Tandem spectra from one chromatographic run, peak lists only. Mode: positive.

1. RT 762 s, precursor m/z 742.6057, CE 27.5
1. 57.0707|30
2. 86.0967|60
3. 91.9519|167
4. 146.9831|36
5. 184.0741|999
6. 518.8527|50

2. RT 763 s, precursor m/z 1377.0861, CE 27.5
1. 146.9823|999
2. 579.5371|280
3. 601.5169|632
4. 615.6773|58
5. 627.5292|84
6. 725.5087|360
7. 784.5825|359
8. 816.9494|67
9. 1166.0729|69
10. 1242.2793|72

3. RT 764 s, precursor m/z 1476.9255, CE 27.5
1. 126.0552|193
2. 144.0662|152
3. 186.0768|558
4. 204.0872|999
5. 205.0921|227
6. 264.2693|507
7. 265.2726|323
8. 290.0871|151
9. 1045.4930|160
10. 1445.5298|144

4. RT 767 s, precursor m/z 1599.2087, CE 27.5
1. 146.9823|905
2. 184.0739|192
3. 605.5521|349
4. 606.5549|189
5. 627.5344|999
6. 628.5374|479
7. 751.5275|612
8. 752.5306|339
9. 810.6006|604
10. 811.6039|373

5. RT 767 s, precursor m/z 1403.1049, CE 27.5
1. 146.9822|972
2. 210.0918|52
3. 306.3821|50
4. 467.2503|62
5. 601.5129|122
6. 605.5535|387
7. 627.5341|999
8. 725.5049|72
9. 751.5288|497
10. 810.5988|368

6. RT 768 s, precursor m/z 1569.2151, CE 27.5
1. 146.9821|282
2. 184.0739|999
3. 598.5574|244
4. 627.5300|304
5. 628.5434|135
6. 722.5505|224
7. 751.5312|145
8. 781.6331|84
9. 810.5986|168
10. 953.1752|75

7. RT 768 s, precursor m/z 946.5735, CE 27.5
1. 86.0969|272
2. 91.9501|627
3. 146.9826|999
4. 430.3557|152
5. 605.5522|246
6. 627.5337|662
7. 712.9503|171
8. 722.6948|163
9. 751.5210|402
10. 810.6007|322

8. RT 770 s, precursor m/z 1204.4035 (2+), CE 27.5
1. 198.0894|35
2. 467.2546|45
3. 605.5522|322
4. 606.5557|87
5. 627.5344|999
6. 628.5373|294
7. 751.5271|736
8. 752.5307|241
9. 810.6008|859
10. 811.6042|279

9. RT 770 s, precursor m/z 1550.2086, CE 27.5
1. 125.0002|29
2. 184.0740|999
3. 198.0900|16
4. 762.6083|28
5. 788.6166|27

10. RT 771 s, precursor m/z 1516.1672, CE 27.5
1. 104.6136|14
2. 124.4652|15
3. 125.0006|39
4. 133.3332|17
5. 146.9827|28
6. 184.0739|999
7. 302.4864|16
8. 788.6151|61
9. 812.6013|20
10. 1476.5497|19

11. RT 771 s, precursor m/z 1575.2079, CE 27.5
1. 124.9999|30
2. 146.9819|31
3. 184.0740|999
4. 185.0778|25
5. 198.0899|26
6. 605.5505|13
7. 627.5377|22
8. 751.5262|17
9. 788.6213|40
10. 810.6091|25

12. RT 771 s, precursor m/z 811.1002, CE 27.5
1. 86.0967|329
2. 91.9510|63
3. 95.0858|34
4. 97.1017|26
5. 146.9823|999
6. 184.0739|472
7. 605.5518|175
8. 627.5339|310
9. 628.5419|42
10. 751.5257|74

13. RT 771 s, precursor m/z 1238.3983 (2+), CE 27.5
1. 555.0721|46
2. 605.5508|240
3. 627.5355|669
4. 628.5421|51
5. 751.5280|656
6. 810.6022|999
7. 811.6060|67
8. 920.7914|49
9. 948.9780|50
10. 1192.8895|45

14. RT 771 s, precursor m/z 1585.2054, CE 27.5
1. 146.9823|242
2. 184.0739|999
3. 598.5512|58
4. 601.5236|62
5. 605.5550|148
6. 627.5323|234
7. 628.5380|62
8. 751.5313|146
9. 810.6033|126
10. 811.6116|68

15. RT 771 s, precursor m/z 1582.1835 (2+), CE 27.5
1. 605.5493|197
2. 627.5393|619
3. 628.5387|223
4. 735.5343|282
5. 751.5245|656
6. 752.5339|244
7. 810.6027|999
8. 811.6036|213
9. 2708.7178|152
10. 2952.7734|159

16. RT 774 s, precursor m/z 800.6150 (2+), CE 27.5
1. 125.0004|23
2. 184.0740|999

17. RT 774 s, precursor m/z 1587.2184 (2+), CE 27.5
1. 504.3473|245
2. 605.5524|234
3. 627.5346|740
4. 628.5381|310
5. 751.5293|572
6. 752.5297|277
7. 788.6241|424
8. 789.6206|182
9. 810.6017|999
10. 811.6028|477

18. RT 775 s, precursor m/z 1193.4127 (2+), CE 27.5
1. 184.0740|999
2. 204.0866|75
3. 504.3501|60
4. 605.5529|101
5. 627.5329|289
6. 648.6312|121
7. 751.5243|195
8. 788.6197|90
9. 810.5979|273
10. 811.6088|86

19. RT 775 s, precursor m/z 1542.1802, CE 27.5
1. 125.0004|40
2. 184.0740|999
3. 264.0818|12
4. 507.4020|19
5. 507.5321|15
6. 521.7578|12
7. 788.6141|40
8. 814.3861|16
9. 837.3343|14
10. 1206.1771|13

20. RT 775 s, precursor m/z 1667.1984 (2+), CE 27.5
1. 605.5570|140
2. 606.5520|61
3. 627.5349|546
4. 628.5396|278
5. 751.5261|547
6. 752.5303|288
7. 810.6003|999
8. 810.7494|50
9. 811.6048|548
10. 1599.2239|72

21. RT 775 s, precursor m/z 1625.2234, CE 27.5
1. 146.9823|564
2. 184.0740|999
3. 627.5355|365
4. 628.5388|273
5. 651.5941|174
6. 653.5558|273
7. 654.5499|139
8. 751.5286|190
9. 777.5512|141
10. 810.6076|149

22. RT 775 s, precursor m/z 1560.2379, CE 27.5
1. 146.9820|35
2. 154.7699|37
3. 184.0739|999
4. 185.0770|102
5. 198.0921|39
6. 324.1613|44
7. 426.0125|47
8. 526.4070|57
9. 936.1648|50
10. 1374.9491|61

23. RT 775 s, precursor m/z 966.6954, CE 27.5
1. 91.9485|650
2. 91.9544|587
3. 219.1750|550
4. 268.7121|278
5. 279.2692|302
6. 364.2629|591
7. 385.2750|999

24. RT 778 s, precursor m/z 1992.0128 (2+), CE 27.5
1. 605.5523|159
2. 606.5566|39
3. 627.5343|541
4. 628.5372|143
5. 751.5275|531
6. 752.5307|166
7. 810.6013|999
8. 811.6037|321
9. 1598.2106|84
10. 1599.2026|54

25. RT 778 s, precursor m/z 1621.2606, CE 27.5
1. 146.9823|233
2. 198.0894|49
3. 507.6391|41
4. 605.5531|111
5. 627.5342|298
6. 650.5869|999
7. 751.5242|143
8. 774.5792|583
9. 810.6038|195
10. 833.6551|237

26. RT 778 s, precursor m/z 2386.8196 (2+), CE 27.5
1. 605.5512|97
2. 627.5347|432
3. 628.5376|96
4. 751.5267|498
5. 752.5302|117
6. 802.6407|43
7. 810.6010|999
8. 811.6042|239
9. 1598.2115|108
10. 1599.2015|47

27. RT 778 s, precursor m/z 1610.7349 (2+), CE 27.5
1. 627.5348|628
2. 628.5372|215
3. 650.5874|625
4. 651.5935|215
5. 751.5273|540
6. 752.5318|239
7. 774.5793|519
8. 810.6008|999
9. 811.6050|378
10. 833.6531|308

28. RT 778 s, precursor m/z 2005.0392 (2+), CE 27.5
1. 605.5533|151
2. 627.5345|582
3. 628.5380|185
4. 650.5859|299
5. 751.5269|596
6. 752.5301|244
7. 774.5793|310
8. 810.6005|999
9. 811.6044|418
10. 833.6524|252

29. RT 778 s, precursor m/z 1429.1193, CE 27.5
1. 146.9824|999
2. 513.4435|106
3. 605.5496|273
4. 606.5528|241
5. 627.5357|613
6. 628.5341|385
7. 751.5199|318
8. 752.5260|377
9. 810.5972|183
10. 811.5899|330

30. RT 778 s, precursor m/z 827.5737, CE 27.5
1. 86.0966|76
2. 91.9514|77
3. 125.0007|16
4. 162.9563|91
5. 184.0741|999
6. 185.0774|118
7. 768.5012|14

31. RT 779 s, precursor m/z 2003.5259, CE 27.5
1. 146.9818|466
2. 184.0735|230
3. 605.5568|370
4. 627.5359|812
5. 628.5405|310
6. 650.5889|514
7. 751.5287|591
8. 774.5821|343
9. 810.5964|999
10. 833.6500|208

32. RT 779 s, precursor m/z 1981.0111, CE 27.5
1. 146.9827|507
2. 184.0738|999
3. 198.0882|167
4. 605.5561|197
5. 627.5359|689
6. 628.5371|282
7. 751.5234|469
8. 752.5344|161
9. 810.6035|518
10. 811.6047|196

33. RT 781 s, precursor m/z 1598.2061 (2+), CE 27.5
1. 467.2572|21
2. 605.5526|196
3. 627.5344|672
4. 628.5385|14
5. 751.5275|643
6. 752.5268|12
7. 802.6284|16
8. 810.6010|999
9. 811.6061|31
10. 1598.2134|32

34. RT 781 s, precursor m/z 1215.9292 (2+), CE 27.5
1. 605.5538|260
2. 627.5350|713
3. 650.5873|999
4. 651.5950|250
5. 751.5276|543
6. 774.5795|674
7. 775.5800|212
8. 810.6011|767
9. 811.6038|232
10. 833.6525|337

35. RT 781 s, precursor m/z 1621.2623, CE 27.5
1. 146.9822|425
2. 627.5325|360
3. 628.5352|187
4. 650.5870|999
5. 651.5930|661
6. 751.5292|200
7. 774.5781|559
8. 775.5838|376
9. 810.6002|214
10. 833.6544|209

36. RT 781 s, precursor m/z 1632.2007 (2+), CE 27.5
1. 605.5504|114
2. 606.5565|32
3. 627.5347|536
4. 628.5387|111
5. 751.5273|544
6. 752.5267|113
7. 810.6017|999
8. 811.6032|256
9. 1598.2142|64
10. 2488.6968|32

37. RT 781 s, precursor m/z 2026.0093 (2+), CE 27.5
1. 605.5554|108
2. 627.4382|59
3. 627.5342|519
4. 628.5405|116
5. 751.5268|542
6. 752.5305|169
7. 810.6012|999
8. 811.6013|288
9. 1598.2147|108
10. 1599.2015|76

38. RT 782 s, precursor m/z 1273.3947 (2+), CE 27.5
1. 605.5562|185
2. 606.5565|122
3. 627.5343|689
4. 628.5375|362
5. 751.5287|567
6. 752.5338|357
7. 810.6022|999
8. 811.6024|599
9. 812.6054|69
10. 1979.9924|65

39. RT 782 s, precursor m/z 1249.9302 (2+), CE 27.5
1. 605.5521|202
2. 627.5334|765
3. 628.5388|209
4. 650.5872|767
5. 751.5251|569
6. 774.5827|648
7. 775.5839|227
8. 810.6001|999
9. 811.6036|285
10. 833.6521|350

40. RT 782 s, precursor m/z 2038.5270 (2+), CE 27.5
1. 605.5541|170
2. 627.5301|411
3. 628.5341|185
4. 650.5850|181
5. 751.5236|413
6. 752.5343|144
7. 774.5812|174
8. 810.6025|999
9. 811.6097|259
10. 833.6576|226

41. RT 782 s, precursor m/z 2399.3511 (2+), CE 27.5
1. 575.0198|196
2. 627.5381|641
3. 650.5847|307
4. 690.3341|190
5. 751.5263|573
6. 810.6082|999
7. 811.6095|308
8. 833.6562|207
9. 1438.4359|206
10. 1600.2032|262

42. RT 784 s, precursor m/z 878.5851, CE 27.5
1. 86.0967|331
2. 91.9535|55
3. 95.0859|24
4. 146.9823|999
5. 467.2538|45
6. 605.5527|262
7. 627.4299|20
8. 627.5346|652
9. 751.5282|333
10. 810.5997|260

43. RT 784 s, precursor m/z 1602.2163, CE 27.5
1. 146.9818|135
2. 184.0740|999
3. 185.0767|62
4. 627.5376|72
5. 628.5400|99
6. 629.5426|82
7. 752.5310|46
8. 753.5369|67
9. 810.6061|64
10. 812.6055|48

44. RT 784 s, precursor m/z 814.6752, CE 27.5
1. 86.0967|39
2. 125.0002|12
3. 184.0741|999
4. 185.0777|28
5. 186.0787|18

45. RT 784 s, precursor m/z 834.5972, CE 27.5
1. 86.0967|348
2. 87.1001|33
3. 91.9540|24
4. 146.9823|352
5. 184.0739|252
6. 611.5980|37
7. 650.5874|125
8. 651.5946|999
9. 774.5799|31
10. 775.5853|284

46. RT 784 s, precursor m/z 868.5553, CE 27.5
1. 86.0966|418
2. 91.9475|125
3. 91.9539|193
4. 146.9823|999
5. 184.0751|160
6. 605.5529|330
7. 627.5353|783
8. 640.3180|76
9. 751.5268|491
10. 810.6043|339

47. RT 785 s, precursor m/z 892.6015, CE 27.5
1. 86.0968|264
2. 91.9533|274
3. 146.9823|999
4. 184.0742|149
5. 583.8071|88
6. 605.5528|214
7. 627.5328|699
8. 651.5826|111
9. 751.5265|350
10. 810.5959|217

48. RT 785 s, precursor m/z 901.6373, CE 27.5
1. 86.0968|176
2. 91.9491|168
3. 146.9824|142
4. 580.2569|42
5. 650.5883|999
6. 674.6714|44
7. 772.4670|46
8. 774.4488|53
9. 774.5796|490
10. 833.6536|118

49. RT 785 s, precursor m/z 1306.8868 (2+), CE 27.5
1. 605.5545|172
2. 627.5339|566
3. 628.5392|153
4. 751.5275|619
5. 752.5331|181
6. 810.6049|999
7. 811.6047|401
8. 837.9346|93
9. 1251.5154|94
10. 1690.1930|113

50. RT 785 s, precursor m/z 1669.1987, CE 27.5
1. 146.9815|933
2. 270.5103|361
3. 627.5410|791
4. 628.5409|999
5. 629.5446|595
6. 751.5267|631
7. 752.5340|415
8. 810.6053|781
9. 811.6008|619
10. 812.6041|476

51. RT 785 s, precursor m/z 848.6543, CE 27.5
1. 79.0337|20
2. 86.0967|92
3. 91.9518|83
4. 134.8388|18
5. 146.9823|113
6. 182.0932|18
7. 184.0740|999
8. 406.9066|19
9. 643.5676|29
10. 665.5495|78

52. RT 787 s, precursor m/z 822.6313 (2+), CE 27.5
1. 125.0000|20
2. 146.9821|24
3. 184.0740|999
4. 617.5574|13
5. 639.5349|57
6. 763.5387|19
7. 822.6263|36
8. 1568.0002|12

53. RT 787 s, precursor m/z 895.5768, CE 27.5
1. 86.0966|381
2. 91.9493|171
3. 146.9823|999
4. 215.1011|59
5. 389.7385|60
6. 521.9916|54
7. 605.5502|204
8. 627.5341|723
9. 751.5293|441
10. 810.6033|511

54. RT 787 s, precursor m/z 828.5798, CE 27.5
1. 64.0967|56
2. 86.0968|155
3. 91.9529|161
4. 146.9825|59
5. 162.9560|128
6. 164.9551|90
7. 184.0740|999
8. 185.0777|179
9. 186.0779|59
10. 248.1508|53

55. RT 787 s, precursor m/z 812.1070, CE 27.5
1. 86.0967|86
2. 91.9488|12
3. 125.0004|15
4. 146.9823|167
5. 147.9857|11
6. 184.0740|999
7. 606.5558|24
8. 628.5359|52
9. 752.5217|16

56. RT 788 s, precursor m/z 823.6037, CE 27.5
1. 86.0967|53
2. 91.9538|40
3. 125.0006|21
4. 126.8516|17
5. 146.9823|29
6. 184.0740|999
7. 185.0773|134
8. 461.3087|17
9. 640.5364|21
10. 749.1176|17

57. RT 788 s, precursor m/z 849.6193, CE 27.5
1. 86.0968|107
2. 91.9492|142
3. 91.9553|102
4. 144.8360|50
5. 146.9822|162
6. 184.0741|999
7. 185.0768|164
8. 497.8745|48
9. 587.2297|47
10. 666.5430|88

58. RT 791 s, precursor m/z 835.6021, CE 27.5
1. 86.0967|736
2. 87.1004|86
3. 91.9474|149
4. 91.9537|245
5. 146.9822|999
6. 184.0740|894
7. 185.0775|96
8. 651.5825|205
9. 652.5884|879
10. 776.5781|335

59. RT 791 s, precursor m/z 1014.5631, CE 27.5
1. 86.0967|276
2. 91.9474|148
3. 91.9536|450
4. 146.9825|867
5. 485.8586|110
6. 605.5478|281
7. 627.5317|852
8. 749.6413|142
9. 751.5276|657
10. 810.6011|999

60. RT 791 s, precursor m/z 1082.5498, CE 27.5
1. 86.0965|355
2. 91.9478|245
3. 91.9529|791
4. 125.1398|217
5. 146.9822|993
6. 627.5352|801
7. 751.5247|531
8. 810.5910|999

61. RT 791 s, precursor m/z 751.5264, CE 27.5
1. 77.9569|128
2. 91.9500|548
3. 146.9824|999
4. 180.0798|126
5. 294.6818|134
6. 536.2759|145
7. 605.5526|169
8. 627.5342|246

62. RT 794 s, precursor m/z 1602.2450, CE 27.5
1. 146.9816|36
2. 184.0739|999
3. 185.0767|58
4. 214.6465|32
5. 224.6160|29
6. 232.7970|31
7. 280.5133|32
8. 345.1463|30
9. 627.5437|41
10. 716.6290|38

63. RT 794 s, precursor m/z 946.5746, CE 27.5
1. 86.0969|296
2. 91.9516|302
3. 146.9824|999
4. 313.6786|93
5. 557.7201|87
6. 605.5520|251
7. 627.5349|863
8. 751.5231|531
9. 810.1377|90
10. 810.6036|376

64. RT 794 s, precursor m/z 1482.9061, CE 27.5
1. 138.0552|278
2. 144.0661|347
3. 146.9826|395
4. 186.0769|760
5. 204.0870|996
6. 210.2453|205
7. 236.8379|196
8. 262.2537|999
9. 290.0892|209
10. 967.5818|246

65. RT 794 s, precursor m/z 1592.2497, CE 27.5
1. 146.9815|618
2. 184.0742|999
3. 235.9285|167
4. 279.9530|200
5. 295.3770|185
6. 347.6374|236
7. 627.5392|347
8. 655.8270|231
9. 777.5570|270
10. 810.6035|296

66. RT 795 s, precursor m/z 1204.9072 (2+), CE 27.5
1. 298.6460|206
2. 533.9814|277
3. 578.3964|241
4. 605.5525|314
5. 627.5392|999
6. 653.5527|259
7. 751.5353|516
8. 774.2185|273
9. 810.6062|772
10. 811.5931|295

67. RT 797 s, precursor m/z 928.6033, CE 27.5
1. 86.0967|322
2. 91.9515|466
3. 136.9804|103
4. 146.9824|558
5. 489.2401|108
6. 518.8934|97
7. 651.5641|97
8. 677.5511|999
9. 801.5421|419
10. 860.6170|168

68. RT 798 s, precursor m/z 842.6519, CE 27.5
1. 86.0965|37
2. 91.9494|243
3. 91.9556|87
4. 184.0740|999
5. 185.0776|212
6. 186.0790|115
7. 304.3557|44
8. 774.5348|112
9. 776.8699|39
10. 833.2092|46

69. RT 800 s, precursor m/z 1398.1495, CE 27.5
1. 146.9822|999
2. 175.7843|48
3. 351.8279|44
4. 605.5491|335
5. 627.5344|915
6. 751.5291|464
7. 810.6022|412
8. 941.0447|43
9. 1099.4648|55
10. 1105.8420|53

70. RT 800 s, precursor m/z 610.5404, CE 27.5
1. 80.9295|8
2. 91.9506|20
3. 120.8705|9
4. 299.2596|14
5. 346.3365|21
6. 368.3200|14
7. 610.5421|999

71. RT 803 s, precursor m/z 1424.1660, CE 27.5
1. 146.9826|999
2. 354.2699|204
3. 583.2715|235
4. 631.5637|383
5. 653.5476|769
6. 777.5333|481
7. 836.6151|436
8. 886.1696|211
9. 912.8391|216

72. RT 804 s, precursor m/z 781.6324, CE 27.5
1. 63.0631|28
2. 86.0968|77
3. 91.9494|116
4. 146.9821|127
5. 184.0740|999
6. 185.0778|131
7. 270.3186|40
8. 336.2414|40
9. 640.7705|44

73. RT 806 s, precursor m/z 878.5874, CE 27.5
1. 86.0967|394
2. 90.0670|28
3. 91.9516|95
4. 128.0426|28
5. 146.9823|999
6. 184.0743|48
7. 605.5535|321
8. 627.5345|645
9. 751.5247|372
10. 810.6036|345

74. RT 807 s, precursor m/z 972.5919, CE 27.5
1. 86.0969|463
2. 91.9516|950
3. 146.9825|999
4. 161.1120|232
5. 515.9368|212
6. 631.5674|316
7. 653.5508|958
8. 701.7025|217
9. 836.6048|347
10. 847.7776|215

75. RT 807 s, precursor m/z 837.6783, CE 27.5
1. 86.0967|358
2. 95.0858|43
3. 146.9823|999
4. 147.9856|41
5. 184.0739|713
6. 631.5671|36
7. 632.5676|149
8. 653.5479|74
9. 654.5539|467
10. 778.5430|97

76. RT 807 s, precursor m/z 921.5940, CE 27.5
1. 86.0968|234
2. 91.9506|999
3. 146.9822|425
4. 170.1225|212
5. 236.9683|219
6. 309.2016|205
7. 422.8812|243
8. 653.5489|644

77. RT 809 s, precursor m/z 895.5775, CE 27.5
1. 86.0966|519
2. 91.9503|959
3. 146.9823|999
4. 249.1044|254
5. 288.9918|271
6. 471.7123|317
7. 514.7058|280
8. 603.4071|315
9. 627.5342|626
10. 751.5375|395

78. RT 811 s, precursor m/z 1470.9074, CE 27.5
1. 126.0561|482
2. 186.0775|758
3. 204.0876|999
4. 232.0967|393
5. 264.2690|841
6. 646.7611|412
7. 664.1957|468

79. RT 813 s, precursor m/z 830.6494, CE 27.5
1. 91.9527|35
2. 184.0747|32
3. 248.2376|11
4. 367.2732|10
5. 449.1599|10
6. 502.2530|11
7. 506.1618|11
8. 650.5836|13
9. 704.0205|11
10. 830.6509|999

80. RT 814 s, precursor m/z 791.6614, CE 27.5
1. 91.9518|102
2. 184.0740|999
3. 185.0773|336
4. 186.0785|221
5. 187.0809|28
6. 262.2535|165
7. 263.2571|106
8. 264.2695|319
9. 265.2728|166
10. 432.2883|26

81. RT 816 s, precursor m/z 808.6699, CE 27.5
1. 86.0967|337
2. 91.9518|207
3. 146.9822|583
4. 184.0739|999
5. 262.2548|141
6. 264.2684|227
7. 603.5336|129
8. 624.5686|88
9. 625.5028|156
10. 625.5744|268

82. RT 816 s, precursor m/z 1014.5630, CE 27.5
1. 86.0967|278
2. 91.9538|948
3. 146.9823|836
4. 220.1392|286
5. 416.7505|297
6. 478.5073|280
7. 555.4811|277
8. 627.5364|600
9. 751.5250|558
10. 810.5920|999

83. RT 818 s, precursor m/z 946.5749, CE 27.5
1. 91.9486|539
2. 91.9547|535
3. 146.9825|999
4. 252.8685|225
5. 377.2059|245
6. 486.1184|298
7. 605.5432|343
8. 627.5299|674
9. 810.5864|251
10. 916.7415|243

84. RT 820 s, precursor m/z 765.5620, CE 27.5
1. 73.8958|323
2. 73.9975|285
3. 91.9538|999
4. 120.0810|346
5. 146.0603|395
6. 184.0737|478
7. 203.1187|846
8. 235.0910|916
9. 608.3300|404
10. 709.4978|878

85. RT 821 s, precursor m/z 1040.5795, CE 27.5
1. 86.0968|228
2. 91.9535|557
3. 146.9823|666
4. 311.3646|188
5. 489.9410|205
6. 528.0037|189
7. 631.5648|307
8. 653.5479|999
9. 777.5434|400
10. 836.6072|672

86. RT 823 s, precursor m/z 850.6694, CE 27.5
1. 86.0967|77
2. 91.8597|29
3. 91.9508|131
4. 124.0089|31
5. 146.9824|43
6. 162.9562|95
7. 184.0739|999
8. 185.0753|38
9. 341.3868|32
10. 356.6594|31

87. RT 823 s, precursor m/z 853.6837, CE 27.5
1. 86.0967|239
2. 91.9493|162
3. 146.9822|133
4. 162.9563|89
5. 184.0740|999
6. 185.0773|118
7. 644.9814|83
8. 670.5081|81
9. 670.6130|913
10. 794.5995|216

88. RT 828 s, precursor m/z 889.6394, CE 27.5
1. 70.9538|46
2. 86.0969|285
3. 91.9515|245
4. 146.9821|232
5. 207.8757|55
6. 638.5880|999
7. 706.5773|69
8. 762.5830|597
9. 821.6525|138
10. 876.6852|58

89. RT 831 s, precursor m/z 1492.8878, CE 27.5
1. 982.7228|90
2. 1185.8000|999
3. 1186.0605|24
4. 1186.1935|16
5. 1186.8015|11
6. 1448.9061|48

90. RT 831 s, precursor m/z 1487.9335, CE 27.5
1. 126.0552|192
2. 138.0553|153
3. 144.0662|200
4. 168.0658|91
5. 186.0767|445
6. 204.0873|999
7. 264.2693|606
8. 282.2793|74
9. 290.0877|165
10. 618.6199|203

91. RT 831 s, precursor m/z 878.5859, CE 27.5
1. 86.0967|458
2. 91.9482|173
3. 91.9542|245
4. 146.9823|999
5. 184.0742|208
6. 605.5493|322
7. 627.5364|640
8. 644.3681|117
9. 751.5223|332
10. 810.5887|218

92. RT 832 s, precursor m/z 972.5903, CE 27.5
1. 67.9279|276
2. 91.9479|629
3. 91.9540|999
4. 146.9826|860
5. 203.0289|293
6. 456.2152|329
7. 542.5693|329
8. 653.5493|605
9. 777.5440|458
10. 836.6100|628

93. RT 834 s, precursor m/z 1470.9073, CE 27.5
1. 126.0555|220
2. 138.0552|209
3. 144.0660|191
4. 168.0662|82
5. 186.0768|563
6. 204.0874|999
7. 264.2694|639
8. 282.2803|78
9. 290.0877|152
10. 618.6215|109

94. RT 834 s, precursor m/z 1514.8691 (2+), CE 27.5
1. 264.9986|46
2. 297.7871|55
3. 320.3069|52
4. 352.0617|123
5. 1185.8026|999
6. 1293.7826|134
7. 1496.8754|119
8. 1514.8715|405
9. 1537.2057|87
10. 1761.5671|82

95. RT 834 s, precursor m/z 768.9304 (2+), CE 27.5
1. 132.9877|61
2. 184.0739|359
3. 352.0624|661
4. 415.2345|59
5. 768.9291|146
6. 982.7085|110
7. 1084.0123|62
8. 1185.7986|999
9. 1293.7744|85
10. 1514.8374|103

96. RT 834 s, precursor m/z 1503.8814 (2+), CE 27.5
1. 444.3757|132
2. 1185.7994|732
3. 1186.8085|999
4. 1291.3789|157
5. 1515.8768|181
6. 2026.8004|173
7. 2087.0107|222

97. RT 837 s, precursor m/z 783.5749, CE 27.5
1. 69.9141|52
2. 86.0971|64
3. 91.9504|170
4. 146.9823|139
5. 184.0741|999
6. 185.0775|135
7. 295.1059|59
8. 600.5021|51

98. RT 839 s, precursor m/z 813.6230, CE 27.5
1. 86.0966|41
2. 91.9514|21
3. 184.0740|999
4. 185.0776|50

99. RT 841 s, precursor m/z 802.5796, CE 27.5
1. 86.0967|30
2. 125.0004|10
3. 164.0087|11
4. 184.0741|999

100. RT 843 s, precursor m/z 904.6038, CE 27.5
1. 86.0968|484
2. 91.9507|599
3. 146.9823|979
4. 346.8629|165
5. 409.4869|167
6. 590.9335|159
7. 631.5644|285
8. 653.5502|999
9. 777.5470|430
10. 836.6145|345

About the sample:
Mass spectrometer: Thermo Q Exactive Orbitrap
Run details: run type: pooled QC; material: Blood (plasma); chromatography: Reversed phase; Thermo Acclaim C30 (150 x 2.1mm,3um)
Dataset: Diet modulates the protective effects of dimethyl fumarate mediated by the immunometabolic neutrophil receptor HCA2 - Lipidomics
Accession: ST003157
